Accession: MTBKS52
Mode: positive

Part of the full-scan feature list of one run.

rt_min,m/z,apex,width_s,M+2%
15.47,483.487,1.0e1,4,-
15.47,522.501,4.1e1,4,-
15.47,498.507,2.6e1,3,-
15.47,563.544,2.1e1,6,-
15.47,240.894,1.3e1,3,-
15.47,105.955,1.2e1,5,-
15.48,496.492,3.6e1,12,-
15.48,588.549,3.4e1,11,-
15.48,245.883,3.0e1,8,-
15.48,553.561,2.8e1,2,-
15.48,417.817,1.1e1,4,-
15.48,696.646,8.6e0,4,-
15.49,510.502,4.8e1,4,-
15.49,638.656,2.3e1,4,-
15.49,649.664,2.1e1,5,-
15.49,114.016,1.9e1,10,-
15.49,633.624,1.7e1,6,-
15.49,468.461,1.7e1,4,-
15.49,258.893,1.6e1,6,-
15.49,102.091,1.4e1,5,-
15.49,109.024,9.1e0,7,-
15.50,567.577,3.3e1,5,-
15.50,662.652,2.7e1,4,-
15.50,518.472,2.0e1,8,-
15.50,546.497,2.0e1,3,-
15.50,561.528,1.9e1,6,-
15.50,686.654,1.8e1,3,-
15.51,592.578,4.4e1,6,-
15.51,648.642,3.3e1,11,-
15.51,608.614,3.2e1,2,-
15.51,494.479,3.1e1,6,-
15.51,183.966,2.7e1,5,-
15.51,676.665,2.5e1,8,-
15.51,102.134,2.4e1,10,-
15.51,581.598,2.4e1,7,-
15.51,521.505,1.6e1,5,-
15.51,451.784,1.0e1,8,-
15.51,587.517,9.1e0,5,-
15.52,547.499,1.4e1,3,-
15.53,338.350,3.9e1,5,-
